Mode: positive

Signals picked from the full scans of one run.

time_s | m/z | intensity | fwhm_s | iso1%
1037 | 619.583 | 5.3e1 | 8 | -
1037 | 422.336 | 4.1e1 | 4 | -
1037 | 742.500 | 3.7e1 | 6 | -
1037 | 747.530 | 3.7e1 | 7 | -
1037 | 760.728 | 2.1e1 | 6 | -
1038 | 443.329 | 7.7e1 | 4 | -
1038 | 619.593 | 6.6e1 | 5 | -
1038 | 614.557 | 5.0e1 | 16 | -
1038 | 553.543 | 3.5e1 | 3 | -
1038 | 611.622 | 2.8e1 | 3 | -
1038 | 102.090 | 2.6e1 | 15 | -
1038 | 217.107 | 2.4e1 | 10 | -
1038 | 637.635 | 4.2e1 | 5 | -
1038 | 734.730 | 3.7e1 | 5 | -
1038 | 627.561 | 3.2e1 | 8 | -
1038 | 537.502 | 2.8e1 | 6 | -
1038 | 597.619 | 2.7e1 | 4 | -
1038 | 542.569 | 2.5e1 | 5 | -
1039 | 568.574 | 7.3e1 | 15 | -
1039 | 607.585 | 6.6e1 | 10 | -
1039 | 579.564 | 5.3e1 | 11 | -
1039 | 704.685 | 5.3e1 | 5 | -
1039 | 146.982 | 2.9e1 | 19 | -
1039 | 702.862 | 2.2e1 | 11 | -
1039 | 638.651 | 6.8e1 | 20 | -
1039 | 642.592 | 4.6e1 | 7 | -
1039 | 629.573 | 4.6e1 | 19 | -
1039 | 583.591 | 4.0e1 | 5 | -
1039 | 229.142 | 3.8e1 | 10 | -
1039 | 575.403 | 3.1e1 | 10 | -
1039 | 559.496 | 3.0e1 | 11 | -
1039 | 555.569 | 2.3e1 | 5 | -
1039 | 480.458 | 1.9e1 | 6 | -
1040 | 636.631 | 8.3e1 | 11 | -
1040 | 355.283 | 4.5e1 | 9 | -
1040 | 575.518 | 4.2e1 | 8 | -
1040 | 661.648 | 4.1e1 | 4 | -
1040 | 573.514 | 2.8e1 | 7 | -
1040 | 542.559 | 2.7e1 | 12 | -
1040 | 588.539 | 5.5e1 | 8 | -
1040 | 647.634 | 5.3e1 | 3 | -
1040 | 560.514 | 4.5e1 | 24 | -
1040 | 520.484 | 3.4e1 | 20 | -
1040 | 186.151 | 2.6e1 | 6 | -
1040 | 427.297 | 2.2e1 | 8 | -
1041 | 660.634 | 8.7e1 | 2 | -
1041 | 632.595 | 8.1e1 | 4 | -
1041 | 676.667 | 7.1e1 | 12 | -
1041 | 672.639 | 5.3e1 | 3 | 62
1041 | 635.629 | 4.5e1 | 5 | -
1041 | 539.538 | 4.5e1 | 4 | -
1041 | 684.634 | 4.4e1 | 11 | -
1041 | 700.675 | 4.4e1 | 5 | -
1041 | 563.532 | 3.9e1 | 15 | -
1041 | 643.580 | 3.8e1 | 5 | -
1041 | 422.341 | 3.8e1 | 7 | -
1041 | 698.649 | 3.2e1 | 3 | -
1041 | 626.546 | 3.1e1 | 6 | -
1041 | 561.510 | 3.0e1 | 6 | -
1041 | 571.488 | 2.8e1 | 5 | -
1041 | 607.591 | 6.6e1 | 19 | -
1041 | 603.561 | 4.7e1 | 12 | -
1041 | 663.656 | 4.5e1 | 4 | -
1041 | 651.648 | 3.8e1 | 4 | -
1041 | 689.686 | 2.8e1 | 4 | -
1041 | 518.465 | 2.6e1 | 9 | -
1042 | 610.625 | 7.9e1 | 17 | -
1042 | 595.592 | 6.1e1 | 19 | -
1042 | 362.925 | 4.5e1 | 9 | -
1042 | 645.488 | 2.8e1 | 8 | -
1042 | 685.196 | 2.2e1 | 2 | -
1042 | 639.667 | 2.1e1 | 5 | -
1042 | 827.403 | 1.9e1 | 8 | -
1042 | 273.169 | 5.7e1 | 6 | -
1042 | 661.628 | 4.8e1 | 3 | -
1042 | 355.279 | 4.5e1 | 8 | -
1042 | 599.519 | 2.9e1 | 4 | -
1042 | 705.705 | 2.5e1 | 3 | -
1043 | 624.641 | 7.7e1 | 9 | -
1043 | 652.654 | 7.3e1 | 7 | -
1043 | 628.566 | 5.6e1 | 4 | -
1043 | 666.685 | 4.8e1 | 3 | -
1043 | 716.701 | 4.1e1 | 7 | -
1043 | 182.189 | 3.5e1 | 8 | -
1043 | 730.707 | 3.1e1 | 3 | -
1043 | 689.157 | 2.6e1 | 5 | -
1043 | 498.502 | 2.4e1 | 6 | -
1043 | 532.483 | 2.4e1 | 5 | -
1043 | 685.633 | 2.3e1 | 5 | -
1043 | 545.481 | 2.1e1 | 6 | -
1043 | 662.651 | 8.5e1 | 31 | -
1043 | 590.565 | 7.4e1 | 7 | -
1043 | 605.579 | 6.0e1 | 16 | -
1043 | 526.539 | 4.7e1 | 2 | -
1043 | 649.643 | 4.0e1 | 4 | -
1043 | 525.513 | 2.8e1 | 13 | -
1043 | 521.473 | 2.7e1 | 5 | -
1043 | 738.681 | 2.6e1 | 3 | -
1043 | 655.588 | 2.5e1 | 5 | -
1043 | 544.480 | 2.4e1 | 4 | -
1044 | 604.570 | 8.2e1 | 7 | -
1044 | 618.590 | 8.1e1 | 30 | -
1044 | 430.914 | 6.6e1 | 22 | -
1044 | 630.587 | 6.4e1 | 7 | -
1044 | 678.678 | 6.3e1 | 7 | -
1044 | 656.598 | 4.7e1 | 5 | -
1044 | 631.589 | 4.3e1 | 4 | -
1044 | 556.579 | 4.1e1 | 15 | -
1044 | 549.513 | 3.8e1 | 5 | -
1044 | 643.592 | 3.5e1 | 5 | -
1044 | 555.561 | 3.0e1 | 3 | -
1044 | 674.652 | 7.4e1 | 6 | -
1044 | 593.577 | 6.4e1 | 10 | -
1044 | 399.314 | 5.3e1 | 4 | -
1044 | 706.705 | 4.6e1 | 5 | -
1044 | 684.205 | 3.8e1 | 8 | -
1044 | 686.515 | 3.8e1 | 4 | -
1044 | 659.623 | 3.0e1 | 4 | -
1044 | 634.867 | 3.0e1 | 6 | -
1044 | 514.528 | 2.7e1 | 5 | -
1044 | 802.789 | 2.5e1 | 5 | -
1044 | 558.495 | 2.4e1 | 3 | -
1045 | 676.659 | 7.2e1 | 6 | -
1045 | 591.555 | 4.8e1 | 7 | -
1045 | 584.600 | 3.9e1 | 6 | -
1045 | 534.493 | 3.7e1 | 8 | -
1045 | 566.893 | 3.4e1 | 9 | -
1045 | 726.678 | 3.2e1 | 4 | -
1045 | 229.138 | 3.1e1 | 5 | -
1045 | 573.497 | 2.8e1 | 3 | -
1045 | 559.487 | 2.6e1 | 7 | -
1045 | 660.635 | 7.5e1 | 10 | -
1045 | 550.535 | 6.7e1 | 6 | -
1045 | 602.562 | 6.5e1 | 24 | -
1045 | 553.544 | 4.3e1 | 6 | -
1045 | 455.314 | 4.3e1 | 11 | -
1045 | 698.218 | 3.6e1 | 7 | -
1045 | 508.479 | 3.5e1 | 13 | -
1045 | 698.651 | 3.1e1 | 4 | -
1045 | 641.578 | 3.0e1 | 5 | -
1045 | 498.900 | 2.9e1 | 5 | -
1045 | 561.522 | 2.8e1 | 3 | -
1045 | 433.339 | 2.7e1 | 7 | -
1045 | 547.506 | 2.6e1 | 4 | -
1045 | 756.723 | 2.1e1 | 5 | -
1046 | 672.638 | 5.6e1 | 19 | -
1046 | 540.544 | 5.2e1 | 16 | 52
1046 | 581.566 | 5.1e1 | 5 | -
1046 | 362.928 | 4.1e1 | 6 | -
1046 | 724.684 | 2.8e1 | 4 | -
1046 | 535.507 | 2.7e1 | 6 | -
1046 | 604.577 | 8.6e1 | 25 | -
1046 | 694.683 | 5.7e1 | 5 | -
1046 | 639.554 | 3.1e1 | 8 | -
1046 | 669.609 | 2.8e1 | 4 | -
1046 | 598.513 | 2.8e1 | 5 | -
1047 | 688.665 | 6.6e1 | 17 | -
1047 | 588.537 | 6.1e1 | 8 | -
1047 | 775.531 | 5.6e1 | 6 | 47
1047 | 522.501 | 4.9e1 | 7 | -
1047 | 548.509 | 4.9e1 | 4 | -
1047 | 686.651 | 4.7e1 | 14 | -
1047 | 647.625 | 4.6e1 | 7 | -
1047 | 651.660 | 4.3e1 | 8 | -
1047 | 567.564 | 4.3e1 | 10 | -
1047 | 597.622 | 3.7e1 | 9 | -
1047 | 215.126 | 3.6e1 | 14 | -
1047 | 587.519 | 3.4e1 | 2 | -
1047 | 598.632 | 3.3e1 | 6 | -
1047 | 586.538 | 3.1e1 | 4 | -
1047 | 498.500 | 2.8e1 | 5 | -
1047 | 578.563 | 8.3e1 | 24 | -
1047 | 534.498 | 4.8e1 | 24 | -
1047 | 551.531 | 3.7e1 | 3 | -
1047 | 611.631 | 3.5e1 | 18 | -
1047 | 685.622 | 2.8e1 | 3 | -
1047 | 671.607 | 2.6e1 | 4 | -
1047 | 492.446 | 2.2e1 | 7 | -
1048 | 632.605 | 8.6e1 | 26 | -
1048 | 568.580 | 6.8e1 | 7 | 47
1048 | 631.589 | 5.6e1 | 10 | -
1048 | 603.548 | 5.0e1 | 6 | -
1048 | 553.552 | 3.8e1 | 8 | -
1048 | 413.264 | 3.8e1 | 5 | -
1048 | 570.590 | 3.6e1 | 8 | -
1048 | 575.522 | 3.5e1 | 7 | -
1048 | 657.610 | 3.3e1 | 10 | -
1048 | 673.647 | 2.9e1 | 5 | -
1048 | 582.591 | 8.1e1 | 12 | -
1048 | 590.554 | 7.3e1 | 13 | -
1048 | 664.668 | 7.1e1 | 17 | -
1048 | 702.683 | 4.8e1 | 8 | -
1048 | 273.166 | 4.6e1 | 7 | -
1048 | 339.342 | 2.6e1 | 6 | -
1048 | 547.492 | 2.5e1 | 5 | -
1049 | 700.666 | 4.3e1 | 9 | -
1049 | 182.194 | 3.7e1 | 6 | -
1049 | 720.720 | 3.3e1 | 5 | -
1049 | 487.370 | 2.6e1 | 4 | -
1049 | 541.544 | 2.2e1 | 4 | -
1049 | 1001.480 | 8.2e1 | 3 | -
1049 | 648.637 | 8.1e1 | 15 | -
1049 | 801.512 | 7.8e1 | 3 | -
1049 | 707.398 | 6.1e1 | 3 | -
1049 | 933.497 | 5.8e1 | 3 | 77
1049 | 807.584 | 5.3e1 | 4 | -
1049 | 759.396 | 4.2e1 | 2 | -
1049 | 830.597 | 3.7e1 | 4 | -
1049 | 965.435 | 3.5e1 | 3 | -
1049 | 229.144 | 2.6e1 | 4 | -
1050 | 725.410 | 6.9e1 | 3 | -
1050 | 1221.746 | 6.8e1 | 5 | -
1050 | 658.615 | 6.3e1 | 9 | -
1050 | 595.602 | 5.5e1 | 6 | -
1050 | 765.442 | 5.3e1 | 3 | -
1050 | 579.557 | 5.3e1 | 15 | -
1050 | 623.630 | 5.1e1 | 4 | -
1050 | 815.498 | 3.9e1 | 3 | -
1050 | 522.498 | 3.7e1 | 7 | -
1050 | 561.512 | 3.4e1 | 11 | -
1050 | 705.376 | 3.1e1 | 2 | -
1050 | 523.493 | 2.7e1 | 7 | -
1050 | 595.477 | 2.4e1 | 4 | -
1050 | 615.556 | 4.3e1 | 11 | -
1050 | 512.514 | 3.7e1 | 4 | -
1051 | 144.986 | 5.6e1 | 8 | -
1051 | 704.692 | 5.6e1 | 5 | -
1051 | 524.517 | 5.5e1 | 16 | -
1051 | 661.640 | 4.0e1 | 15 | -
1051 | 684.629 | 3.9e1 | 5 | -
1051 | 146.982 | 3.3e1 | 8 | -
1051 | 587.526 | 3.1e1 | 8 | -
1051 | 559.488 | 2.6e1 | 6 | -
1051 | 511.501 | 2.5e1 | 12 | -
1051 | 642.592 | 5.1e1 | 16 | -
1051 | 574.537 | 5.0e1 | 7 | -
1051 | 605.579 | 4.9e1 | 4 | -
1051 | 643.596 | 4.2e1 | 5 | -
1051 | 668.621 | 4.0e1 | 5 | -
1051 | 712.670 | 3.0e1 | 4 | -
1051 | 518.473 | 2.8e1 | 5 | -
1052 | 576.544 | 7.7e1 | 10 | -
1052 | 616.580 | 6.0e1 | 7 | -
1052 | 536.516 | 5.5e1 | 15 | -
1052 | 609.610 | 5.4e1 | 9 | -
1052 | 680.689 | 5.2e1 | 4 | -
1052 | 708.688 | 5.2e1 | 9 | -
1052 | 553.540 | 4.0e1 | 5 | -
1052 | 702.675 | 3.7e1 | 7 | -
1052 | 539.529 | 3.5e1 | 4 | -
1052 | 537.515 | 3.2e1 | 18 | -
1052 | 722.691 | 3.0e1 | 4 | -
1052 | 442.303 | 2.4e1 | 7 | -
1052 | 604.578 | 7.6e1 | 14 | -
1052 | 619.591 | 6.9e1 | 13 | -
1052 | 670.616 | 5.0e1 | 15 | -
1052 | 560.515 | 4.6e1 | 17 | -
1052 | 714.676 | 4.1e1 | 4 | -
1052 | 589.533 | 3.7e1 | 4 | -
1052 | 182.190 | 3.3e1 | 9 | -
1052 | 612.527 | 3.0e1 | 5 | -
1052 | 304.973 | 2.8e1 | 5 | -
1052 | 740.718 | 2.6e1 | 5 | -
1052 | 532.487 | 2.6e1 | 5 | -
1052 | 558.495 | 2.6e1 | 5 | -
1052 | 217.106 | 2.2e1 | 4 | -
1053 | 568.572 | 6.6e1 | 5 | -
1053 | 644.607 | 6.0e1 | 16 | -
1053 | 577.540 | 5.4e1 | 18 | -
1053 | 716.692 | 3.8e1 | 6 | -
1053 | 665.665 | 3.6e1 | 4 | -
1053 | 572.525 | 2.9e1 | 7 | -
1053 | 728.703 | 2.7e1 | 4 | -
1053 | 612.642 | 2.7e1 | 12 | -
1053 | 547.504 | 2.6e1 | 3 | -
1053 | 674.645 | 7.2e1 | 20 | -
1053 | 550.526 | 6.2e1 | 10 | -
1053 | 581.571 | 5.4e1 | 6 | -
1053 | 588.543 | 5.1e1 | 18 | -
1053 | 548.509 | 4.5e1 | 9 | -
1053 | 526.523 | 4.4e1 | 5 | -
1053 | 961.596 | 4.1e1 | 7 | -
1053 | 583.589 | 3.7e1 | 13 | -
1053 | 599.535 | 3.5e1 | 3 | -
1053 | 523.489 | 2.9e1 | 4 | -
1053 | 584.608 | 2.8e1 | 4 | -
1053 | 669.602 | 2.6e1 | 8 | -
1053 | 701.685 | 2.1e1 | 4 | -
1053 | 702.856 | 2.0e1 | 5 | -
1054 | 624.636 | 7.4e1 | 14 | -
1054 | 676.665 | 6.7e1 | 16 | -
1054 | 638.652 | 6.7e1 | 17 | -
1054 | 654.628 | 5.3e1 | 5 | -
1054 | 694.681 | 5.2e1 | 6 | -
1054 | 656.599 | 4.2e1 | 7 | -
1054 | 546.497 | 3.7e1 | 15 | -
1054 | 698.653 | 3.2e1 | 9 | -
1054 | 566.557 | 7.9e1 | 5 | -
1054 | 664.666 | 7.3e1 | 5 | -
1054 | 554.561 | 5.6e1 | 3 | -
1054 | 645.591 | 4.6e1 | 4 | -
1054 | 215.127 | 3.7e1 | 7 | -
1055 | 576.539 | 6.4e1 | 11 | -
1055 | 635.623 | 5.4e1 | 5 | -
1055 | 605.576 | 5.2e1 | 3 | -
1055 | 229.143 | 3.5e1 | 6 | -
1055 | 553.553 | 3.4e1 | 6 | -
1055 | 443.325 | 2.9e1 | 5 | -
1055 | 613.529 | 2.7e1 | 6 | -
1055 | 112.088 | 2.7e1 | 13 | -
1055 | 547.485 | 2.4e1 | 2 | -
1055 | 544.488 | 2.3e1 | 8 | -
1055 | 201.234 | 5.6e1 | 3 | -
1055 | 526.530 | 4.3e1 | 14 | -
1055 | 603.559 | 4.1e1 | 13 | -
1055 | 611.632 | 3.2e1 | 8 | -
1055 | 186.148 | 2.9e1 | 9 | -
1056 | 616.573 | 5.7e1 | 7 | -
1056 | 575.514 | 4.6e1 | 5 | -
1056 | 809.839 | 2.3e1 | 5 | -
1056 | 441.296 | 7.1e1 | 9 | -
1056 | 637.636 | 4.1e1 | 5 | -
1056 | 523.506 | 2.0e1 | 4 | -
1057 | 660.638 | 5.7e1 | 7 | -
1057 | 609.600 | 5.2e1 | 3 | -
1057 | 102.128 | 4.8e1 | 8 | -
1057 | 602.552 | 4.7e1 | 6 | -
1057 | 273.168 | 4.6e1 | 14 | -
1057 | 326.880 | 3.0e1 | 9 | -
1057 | 649.639 | 4.5e1 | 3 | -
1057 | 623.626 | 4.1e1 | 6 | -
1057 | 657.603 | 3.3e1 | 6 | -
1057 | 462.848 | 2.8e1 | 9 | -
1057 | 909.778 | 2.2e1 | 3 | -
1058 | 1021.650 | 7.6e1 | 10 | 69
1058 | 1022.635 | 5.0e1 | 5 | -
1058 | 197.976 | 2.4e1 | 6 | -
1058 | 580.572 | 6.8e1 | 13 | -
1058 | 702.663 | 5.1e1 | 4 | -
1058 | 959.568 | 4.4e1 | 6 | -
1058 | 645.610 | 3.1e1 | 4 | -
1058 | 841.796 | 2.9e1 | 4 | -
1058 | 1181.753 | 2.7e1 | 8 | -
1059 | 782.187 | 8.7e1 | 3 | 79
1059 | 664.656 | 6.6e1 | 12 | -
1059 | 617.587 | 4.0e1 | 5 | -
1059 | 773.803 | 3.3e1 | 5 | 55
1059 | 1346.691 | 2.6e1 | 8 | -
1059 | 217.105 | 2.4e1 | 4 | -
1059 | 547.492 | 2.0e1 | 4 | -
1059 | 413.270 | 4.4e1 | 13 | -
1059 | 574.522 | 4.4e1 | 6 | -
1059 | 1278.690 | 3.0e1 | 8 | -
1059 | 731.709 | 2.9e1 | 5 | -
1059 | 691.669 | 2.9e1 | 6 | -
1059 | 685.617 | 2.8e1 | 5 | -
1060 | 582.587 | 5.6e1 | 5 | -
1060 | 1178.774 | 5.5e1 | 5 | -
1060 | 1006.743 | 4.2e1 | 7 | 39
1060 | 1246.764 | 3.8e1 | 7 | -
1060 | 682.637 | 3.2e1 | 4 | -
1060 | 559.478 | 3.0e1 | 3 | -
1060 | 1217.780 | 2.9e1 | 3 | -
1060 | 1278.711 | 2.2e1 | 4 | -
1060 | 1518.713 | 2.2e1 | 3 | -
1060 | 605.895 | 6.0e1 | 4 | -
1060 | 870.780 | 5.2e1 | 3 | -
1060 | 583.601 | 3.0e1 | 6 | -
1061 | 974.807 | 8.1e1 | 8 | -
1061 | 802.784 | 7.2e1 | 12 | -
1061 | 1042.801 | 6.6e1 | 7 | -
1061 | 809.857 | 6.4e1 | 11 | -
1061 | 1110.787 | 6.0e1 | 8 | -
1061 | 644.595 | 5.4e1 | 7 | 63
1061 | 658.625 | 5.4e1 | 11 | -
1061 | 938.762 | 5.2e1 | 12 | -
1061 | 1314.760 | 3.6e1 | 7 | -
1061 | 656.609 | 3.3e1 | 5 | -
1061 | 1285.781 | 2.6e1 | 4 | -
1061 | 1686.626 | 2.4e1 | 4 | -
1061 | 771.841 | 2.3e1 | 5 | -
1061 | 810.850 | 2.0e1 | 4 | -
1061 | 741.874 | 6.5e1 | 11 | -
1061 | 537.911 | 5.6e1 | 11 | -
1061 | 666.814 | 4.5e1 | 9 | -
1061 | 1142.718 | 3.8e1 | 4 | -
1061 | 587.523 | 3.8e1 | 4 | -
1061 | 1113.765 | 2.3e1 | 7 | -
1061 | 197.973 | 2.0e1 | 7 | -
1061 | 1043.791 | 2.0e1 | 6 | -
1062 | 690.678 | 6.1e1 | 23 | -
1062 | 688.664 | 4.7e1 | 6 | -
1062 | 1074.746 | 3.9e1 | 11 | -
1062 | 909.791 | 3.6e1 | 6 | -
1062 | 742.699 | 2.8e1 | 5 | -
1062 | 561.509 | 2.5e1 | 4 | -
1062 | 719.698 | 2.3e1 | 3 | -
1062 | 673.885 | 6.3e1 | 10 | -
1062 | 822.527 | 6.1e1 | 8 | -
1062 | 945.839 | 5.5e1 | 8 | -
